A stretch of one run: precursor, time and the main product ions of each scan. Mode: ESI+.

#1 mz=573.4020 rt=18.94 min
strong (>30%): 573.3962
medium (5-30%): 158.9622 218.1207 232.9775 371.1682 372.1467 441.3050 442.3045 490.9440 505.3453 532.1108 533.2546 554.6437 557.5114 571.0472 571.3151 571.4084 571.7894

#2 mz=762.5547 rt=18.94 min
strong (>30%): 762.5504
medium (5-30%): 226.9520 264.9171 265.9547 267.2872 291.9699 294.9342 318.2076 354.3533 401.2367 442.2961 455.3078 469.3443 488.8559 490.6927 600.4757 626.4151 757.7372

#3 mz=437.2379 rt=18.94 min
strong (>30%): 357.3569 437.2372
medium (5-30%): 180.7988 203.2280 216.9230 282.9736 339.3401 340.3376 350.1993 351.7094 370.7044 371.1562 390.1242 397.8237 401.2650 408.1357 421.3573 435.4124

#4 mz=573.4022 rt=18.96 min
strong (>30%): 573.3981
medium (5-30%): 189.0480 217.1079 226.9482 232.9048 422.9648 437.1823 441.2955 465.2787 504.2545 508.1414 526.8398 527.3875 559.5673 560.5282 569.8708 571.2854 571.3672

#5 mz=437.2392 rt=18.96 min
strong (>30%): 437.2334
medium (5-30%): 128.9119 170.0864 193.0479 232.9777 297.7253 309.9190 315.8228 319.2987 323.1548 357.3520 369.8315 372.2545 390.3997 400.0343 418.2339 421.3578 422.3563

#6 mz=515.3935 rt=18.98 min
strong (>30%): 515.3924
medium (5-30%): 239.7669 242.9393 243.9413 336.8087 401.2242 407.2547 415.1814 443.7865 449.3046 456.3053 462.4096 465.9559 472.3404 484.5079 501.3699 513.3336 513.4658

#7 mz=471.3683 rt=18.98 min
strong (>30%): 471.3643
medium (5-30%): 128.9522 137.0537 173.0762 182.8972 185.1869 225.8716 265.9565 295.0517 304.9139 337.1443 350.0384 401.9461 425.8377 426.1622 430.7476 457.1177 469.3251

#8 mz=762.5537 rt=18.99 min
strong (>30%): 762.5486
medium (5-30%): 181.9483 184.8918 226.9510 265.9703 317.1674 367.2551 395.8127 430.9196 469.3276 471.1775 558.8691 570.7130 636.3357 636.8931 696.9694 759.5609 760.7737

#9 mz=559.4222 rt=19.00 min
strong (>30%): 559.4166
weak (<5%): 129.9844 135.0939 217.1039 243.8114 263.2502 323.2391 352.8948 356.0285 362.9266 374.3253 457.1509 457.3552 493.3351 502.3748 505.3118 556.8231 557.8245

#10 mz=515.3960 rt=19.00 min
strong (>30%): 515.3893
medium (5-30%): 226.9481 513.3860
weak (<5%): 264.9807 299.1547 325.0594 339.2195 366.7816 373.2132 374.7952 377.2885 379.9025 432.9264 438.7935 470.3345 482.2796 508.6011 513.1402

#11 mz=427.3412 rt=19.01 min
strong (>30%): 427.3365
medium (5-30%): 226.9511 334.4162 385.2331
weak (<5%): 149.0217 158.9655 276.7031 289.9080 343.1311 345.9832 362.9132 369.2404 375.8633 399.0616 409.3074 422.3366 424.3530 425.2943

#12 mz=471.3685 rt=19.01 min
strong (>30%): 471.3636
medium (5-30%): 127.9885 129.9799 200.9636 232.1237 265.9607 266.9510 338.1426 434.3065 439.0562 468.0959 469.0877 469.3270
weak (<5%): 261.1265 268.9547 308.0423 362.9190 427.9959

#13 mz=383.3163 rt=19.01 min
strong (>30%): 383.3117
weak (<5%): 123.1202 179.1026 227.1772 242.7311 242.8830 304.1110 306.7337 315.1107 334.7657 364.1599 372.8019 381.1859

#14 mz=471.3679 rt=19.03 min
strong (>30%): 471.3628
medium (5-30%): 469.3286
weak (<5%): 129.9916 198.9771 226.9481 265.9620 266.9721 276.8561 315.3023 317.3023 325.2038 393.1643 425.3576 452.3772 466.3472 467.3535 468.1065 469.0949

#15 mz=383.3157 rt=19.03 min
strong (>30%): 383.3132
medium (5-30%): 171.1232 226.0512 307.9627 330.9973 364.7764
weak (<5%): 154.9451 207.1878 266.3082 282.2838 307.1739 332.9446 333.1117 381.0993 381.2858

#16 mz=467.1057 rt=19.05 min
strong (>30%): 467.1041
medium (5-30%): 51.9912 167.0528 181.9839 226.9546 239.2473 252.7916 265.9610 299.0665 327.0524 330.2673 353.0700 355.2725 362.9212 392.8698 412.8747 427.2864 461.4747

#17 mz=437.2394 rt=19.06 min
strong (>30%): 437.2367
medium (5-30%): 100.0602 130.1623 232.9870 241.1815 251.7958 346.8669 353.0700 357.3547 368.1764 371.1606 390.2900 400.8432 419.3870 421.3596 422.3596 435.2234 435.3226

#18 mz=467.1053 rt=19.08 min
strong (>30%): 467.1015
medium (5-30%): 226.9531 265.9664 465.3296
weak (<5%): 119.9611 134.8424 179.0740 250.7571 257.9211 295.7501 304.2128 330.1725 363.7473 382.8501 408.6543 416.0544 427.2794 464.4026

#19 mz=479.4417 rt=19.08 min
strong (>30%): 441.2949 461.4259 479.4413
medium (5-30%): 107.9689 125.1046 133.0893 211.1228 227.1647 235.1973 239.1298 265.9610 321.3264 322.3307 373.0108 416.3062 423.3571 442.3088 462.4325

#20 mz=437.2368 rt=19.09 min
strong (>30%): 437.2391
medium (5-30%): 45.0364 135.1175 186.1337 197.9846 207.1107 315.1613 322.1426 337.8474 338.0194 339.2864 353.2411 370.2980 371.1546 372.1559 391.1113 421.3587 435.3165

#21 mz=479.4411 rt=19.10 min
strong (>30%): 441.2969 461.4243 479.4376
medium (5-30%): 48.0447 117.0186 167.0564 199.0974 225.1438 322.3265 372.9020 409.3095 421.3575 422.3672 428.8200 436.4038 462.4273 464.9504 477.4034

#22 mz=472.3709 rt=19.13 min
strong (>30%): 469.1046 470.0963 470.3327 472.3669
medium (5-30%): 173.0708 207.1216 265.9604 278.1754 316.2851 318.2030 344.9108 356.3069 381.7245 441.2573 442.1232 456.8195 469.2686 469.3246

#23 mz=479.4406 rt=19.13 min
strong (>30%): 441.2928 461.4279 479.4360
medium (5-30%): 113.0695 125.1032 159.0245 178.1559 225.1448 280.9441 315.1570 365.2931 388.1756 421.3615 423.3546 442.3062 460.4212 462.4262 477.3102

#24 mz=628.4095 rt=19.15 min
strong (>30%): 628.4029
medium (5-30%): 226.9500 313.9321 317.9261 340.3546 349.1635 350.1274 420.2250 425.1394 439.3027 455.9308 489.8185 520.8293 558.9673 591.8493 625.6370 626.4352 626.6173

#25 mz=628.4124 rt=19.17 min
strong (>30%): 628.4037
medium (5-30%): 186.1250 197.0134 225.0733 226.9522 273.1786 325.0237 333.2999 340.3583 341.3638 457.3299 487.3106 493.0038 496.2351 560.5257 598.3901 623.9642 625.4050

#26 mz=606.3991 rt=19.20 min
strong (>30%): 606.3954
medium (5-30%): 135.0040 143.1074 161.1879 173.0773 217.1131 265.9606 299.0584 336.6700 336.8380 401.9200 471.6615 509.2442 570.3279 593.1385 598.3122 603.4034 604.4016

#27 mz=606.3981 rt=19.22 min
strong (>30%): 606.3936
medium (5-30%): 132.9861 139.0417 147.0053 173.0778 197.9736 226.9585 265.9666 348.7743 401.9111 401.9446 469.9247 569.8397 582.8649 587.8488 603.4116 604.3998 604.8159

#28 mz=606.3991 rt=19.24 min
strong (>30%): 606.3935
medium (5-30%): 98.9339 129.9843 158.9642 173.0867 209.1228 226.9489 299.0618 308.9618 377.2191 431.0362 469.9219 470.2959 540.0210 571.4208 575.9066 603.3988 604.3992

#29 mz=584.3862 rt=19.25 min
strong (>30%): 584.3791
medium (5-30%): 103.0076 125.9790 135.0130 158.9617 176.9570 216.7962 224.0712 226.9508 243.9372 282.2766 401.9456 447.9188 483.3688 518.3060 537.3694 573.8975 581.8973

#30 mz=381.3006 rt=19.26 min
strong (>30%): 381.2963
medium (5-30%): 226.9524 365.2242 369.8220
weak (<5%): 125.1270 128.9495 146.9299 158.8085 237.1081 242.9110 243.9373 272.9187 284.0952 306.3713 311.8933 343.0648 375.2809 378.2982

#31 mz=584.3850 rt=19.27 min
strong (>30%): 584.3799
medium (5-30%): 158.9602 187.1091 226.9458 278.1685 311.9268 441.2903 548.3290 580.7023 581.8949
weak (<5%): 270.9986 282.9490 379.9154 433.0383 515.3338 515.9575 581.4507 582.6127

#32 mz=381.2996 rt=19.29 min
strong (>30%): 381.2973
medium (5-30%): 107.9666 165.0518 243.9408 245.9517 300.2645 311.1177 313.2030 315.2140 329.7419 351.9664 363.3334 369.2873 372.1806 379.1823 379.2574
weak (<5%): 60.9660 205.1787

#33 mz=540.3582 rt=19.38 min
strong (>30%): 540.3544
medium (5-30%): 60.9192 129.9856 141.0668 168.1056 207.1328 226.9523 252.8692 283.2537 302.9091 304.9098 441.2989 472.9250 473.0707 520.1703 525.5087 529.3602 537.8693

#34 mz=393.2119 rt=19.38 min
strong (>30%): 393.2079
medium (5-30%): 123.0363 150.0269 150.0927 173.0941 335.0898 349.2673 391.1952
weak (<5%): 221.1283 222.9968 226.9523 246.9228 249.1546 250.7247 268.1620 284.0078 347.2616 391.1571

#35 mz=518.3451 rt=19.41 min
strong (>30%): 518.3422
medium (5-30%): 515.3630 515.4145 516.3475
weak (<5%): 131.0443 226.9497 262.9183 269.9288 315.2279 317.9406 362.9198 381.2979 410.1598 447.9261 449.3046 453.2980 459.3247 481.3107

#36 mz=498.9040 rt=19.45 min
strong (>30%): 226.9501 496.3257 496.8268
medium (5-30%): 83.0487 122.0976 132.9395 158.9644 189.0169 189.1373 291.1869 294.9451 343.2047 362.9256 430.9204 440.2788 497.2460 497.2867 497.3271

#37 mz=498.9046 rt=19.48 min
strong (>30%): 226.9515 496.3265 496.8298
medium (5-30%): 63.9275 158.9644 227.9529 242.1341 291.0356 349.2652 362.9234 363.9376 364.9863 455.3150 496.2622 497.3333
weak (<5%): 359.1503 457.2977 495.8293

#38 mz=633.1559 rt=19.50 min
strong (>30%): 633.1486
medium (5-30%): 149.1293 158.9637 160.9685 226.9518 294.9319 325.2079 362.9291 401.9310 430.9145 498.9005 525.3740 525.5063 629.3375 629.5706 631.0942 631.4328 631.5361

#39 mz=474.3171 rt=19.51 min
strong (>30%): 474.3141
medium (5-30%): 135.0043 172.1195 226.9532 271.0259 300.7203 306.9128 314.2152 327.7901 359.8671 375.2708 405.1335 457.4081 466.3092 471.3250 472.1122 472.3318 472.3708

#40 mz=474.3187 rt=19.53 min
strong (>30%): 474.3141
medium (5-30%): 128.1399 128.8844 173.1289 200.9483 273.2420 302.9228 351.1906 398.3279 406.8900 408.7711 422.8373 431.0499 455.3501 470.9710 471.3248 471.8526 472.3354

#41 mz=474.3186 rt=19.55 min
strong (>30%): 474.3172
medium (5-30%): 472.3299
weak (<5%): 172.1147 200.9583 232.1180 337.9713 351.2123 409.3500 413.3140 427.8773 437.3073 455.2771 463.3217 464.4577 471.3347 471.3849 472.2873 472.4875

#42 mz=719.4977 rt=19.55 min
strong (>30%): 719.4900
medium (5-30%): 157.2052 158.9644 168.8681 226.9484 256.1592 294.9435 338.1470 362.9221 381.3283 430.9004 441.2986 462.3112 465.1400 498.8907 566.8918 583.8516 683.3748

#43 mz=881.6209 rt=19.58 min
strong (>30%): 217.1074 226.9506 881.6116
medium (5-30%): 226.7698 265.9650 270.9859 362.9195 365.3503 441.2701 455.2964 456.7220 464.4189 472.9220 473.1105 605.9000 878.4442 879.4501 879.7728

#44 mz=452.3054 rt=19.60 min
strong (>30%): 452.3023
medium (5-30%): 57.0811 76.9494 130.1595 158.9619 167.1474 213.0907 265.9607 288.0174 335.3531 372.1767 382.2930 385.1794 386.9849 396.3595 414.2777 431.3138 449.3385

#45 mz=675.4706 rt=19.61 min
strong (>30%): 113.9093 129.9575 158.9628 167.9177 226.9533 264.9004 308.1688 339.2827 401.9309 518.8470 540.9066 566.9442 608.2874 634.8632 650.7457 672.4818 673.4933 673.8196

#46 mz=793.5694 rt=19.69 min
strong (>30%): 793.5607
medium (5-30%): 178.1161 226.9483 243.9361 337.1440 353.0609 385.2345 393.2073 427.3009 458.1692 498.8947 521.8885 655.5062 659.5073 708.9266 723.3713 741.7566 790.6729

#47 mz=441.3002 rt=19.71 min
strong (>30%): 441.2990
medium (5-30%): 107.9666 158.9677 200.9470 228.1626 304.9868 315.1571 342.3321 357.9922 370.2207 371.1640 383.3129 413.4999 438.2274 439.1130 439.2365 439.3072 439.3708

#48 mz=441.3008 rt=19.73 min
strong (>30%): 441.2959
medium (5-30%): 221.9377 304.9721 373.2837 408.2806 438.2281 439.1369 439.3560
weak (<5%): 207.9880 226.9490 370.7002 371.1667 372.1736 385.1824 421.3569 425.3702 438.2715 438.4060

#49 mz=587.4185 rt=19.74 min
strong (>30%): 587.4138
medium (5-30%): 136.1095 173.0816 226.9521 265.9512 299.8234 367.1221 375.1356 430.9134 439.2245 459.3466 515.9817 524.2474 537.8924 542.7084 584.3862 585.4620 585.8955

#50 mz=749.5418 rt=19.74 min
strong (>30%): 749.5377
medium (5-30%): 80.0031 107.9668 217.1075 226.9527 236.9985 261.0791 270.9687 280.2812 338.1474 353.3084 362.9368 412.9423 430.9112 610.1230 714.9926 747.5779 747.8143

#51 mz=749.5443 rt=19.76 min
strong (>30%): 749.5406
medium (5-30%): 185.9926 217.0490 226.9493 273.1533 301.2151 317.9199 319.2272 378.8961 455.3247 471.3297 490.1064 558.8702 608.5169 624.6727 675.8941 727.1734 734.4208

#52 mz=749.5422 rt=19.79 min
strong (>30%): 749.5350
medium (5-30%): 90.9727 158.9688 191.1087 226.9511 243.1695 265.9597 311.0060 337.9428 378.8962 430.9081 455.3077 466.1976 469.5211 509.2768 607.5244 687.4251 716.6122

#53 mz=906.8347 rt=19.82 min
strong (>30%): 226.9517
medium (5-30%): 158.9632 217.1050 227.9578 242.9340 337.1497 362.9277 430.9163 436.9633 479.8899 490.7020 498.9026 566.8903 634.8818 702.8682 770.8510 771.8506 903.5773

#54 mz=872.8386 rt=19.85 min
strong (>30%): 226.9496
medium (5-30%): 158.9630 219.7877 261.1406 265.9644 362.9266 401.9190 430.9160 441.2957 442.2981 455.3116 566.8818 577.4052 605.9020 702.8746 770.8629 839.8640 872.8401

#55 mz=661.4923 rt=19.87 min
strong (>30%): 66.9019 158.9692 183.0101 221.9727 226.9509 298.9100 321.8595 352.9009 371.1524 524.8340 527.3859 585.5471 595.4813 643.6054 658.6483 659.4598 659.6396 659.9668

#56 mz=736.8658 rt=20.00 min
strong (>30%): 158.9632 226.9507 362.9295 430.9131
medium (5-30%): 49.9915 242.9233 265.9611 363.9341 369.4253 397.2266 498.9004 499.9278 566.8873 601.2005 602.9714 634.8648 634.9088 702.8679

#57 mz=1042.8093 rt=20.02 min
strong (>30%): 226.9509 362.9262 430.9120 906.8402
medium (5-30%): 158.9635 205.0479 242.9301 294.9354 363.9272 419.3456 635.4840 770.8504 838.8352 873.3309 907.8361 940.8422 974.8091 1042.8175

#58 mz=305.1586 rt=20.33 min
strong (>30%): 305.1566
medium (5-30%): 57.0539 71.9086 111.1161 170.9668 190.8674 208.8754 226.8904 233.0587 237.8781 252.8725 262.8644 263.9099 269.9153 280.8705 281.8755 298.8860 299.2990

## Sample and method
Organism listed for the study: Microbial and fungal isolates from lichen
MS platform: maXis
Study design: Microbial isolates (bacteria, fungi, cyanobacteria) were cultured from a Peltigera hymenina lichen on different agar media and extracted for LC-MS/MS. The data were co-networked with lichen scrape spectra to assign molecules to producer microbes.
Sample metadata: material: agar culture extract
Dataset: Lichen isolates
Accession: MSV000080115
